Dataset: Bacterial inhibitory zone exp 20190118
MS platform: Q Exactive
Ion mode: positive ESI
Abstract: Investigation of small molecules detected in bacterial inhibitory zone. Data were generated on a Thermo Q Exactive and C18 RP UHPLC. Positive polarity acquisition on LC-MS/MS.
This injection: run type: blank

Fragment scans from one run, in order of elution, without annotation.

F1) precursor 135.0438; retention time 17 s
135.0435 [13]
122.0191 [100]
120.0234 [9]
117.9593 [6]
116.9618 [33]
113.0185 [32]
111.0237 [7]
107.0492 [29]
106.8520 [4]
102.9699 [7]
99.0030 [13]
97.0075 [12]
93.9459 [17]
84.9597 [25]
80.9833 [5]
76.9331 [7]
75.9355 [52]
53.9396 [6]

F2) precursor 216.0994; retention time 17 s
216.0987 [14]
157.0260 [100]
132.7260 [5]
101.5681 [5]
51.4379 [4]

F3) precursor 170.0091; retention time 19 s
165.0037 [7]
147.9937 [6]
146.9930 [100]
145.9982 [6]
144.9971 [6]
144.9770 [8]
142.0267 [5]
131.9739 [9]
127.9785 [6]
116.9661 [25]
113.9636 [26]
83.0014 [5]
80.9453 [7]
72.9373 [6]

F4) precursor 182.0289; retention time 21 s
176.9812 [7]
159.0131 [100]
156.9977 [11]
144.9976 [14]
133.9673 [5]
131.9740 [6]
130.9819 [19]
130.0558 [6]
116.9661 [19]
113.9636 [16]
80.9453 [5]

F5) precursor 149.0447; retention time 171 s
149.0447 [73]
132.0033 [25]
130.9663 [70]
125.9615 [42]
124.0146 [35]
122.0190 [100]
121.0281 [40]
107.9504 [26]
99.0032 [36]
89.9398 [56]
69.9699 [16]

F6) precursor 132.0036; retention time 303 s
127.8299 [6]
122.0193 [100]
113.9635 [30]
99.0034 [49]
97.0087 [13]
91.0544 [6]
90.9477 [14]
90.9033 [11]
89.0019 [8]
88.0043 [18]
72.9374 [36]

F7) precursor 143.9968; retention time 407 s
122.0192 [55]
121.9660 [34]
120.9647 [4]
120.0231 [3]
103.9555 [3]
102.9700 [6]
101.9498 [3]
97.0076 [5]
88.0232 [51]
84.9598 [47]
81.0149 [2]
79.0181 [100]
70.0129 [25]
62.9293 [5]
60.9581 [2]
56.9652 [9]

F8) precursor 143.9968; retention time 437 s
122.0193 [19]
121.9662 [32]
120.9805 [2]
120.9648 [7]
103.9557 [5]
102.9703 [2]
97.0282 [3]
88.0232 [52]
85.0176 [2]
84.9598 [20]
79.0180 [100]
70.0129 [23]
62.9295 [6]
56.9653 [8]

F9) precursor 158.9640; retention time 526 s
117.9595 [13]
90.9766 [100]

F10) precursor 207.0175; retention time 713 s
184.0014 [11]
165.9911 [6]
165.1134 [7]
156.9908 [2]
148.0870 [6]
133.9746 [27]
124.0868 [4]
116.9723 [6]
115.9641 [100]
107.0603 [5]
83.0605 [3]
80.9481 [2]
59.0609 [3]

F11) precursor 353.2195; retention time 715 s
231.1429 [8]
230.1402 [100]
189.1136 [2]
148.0870 [20]
124.0870 [20]
83.0605 [4]
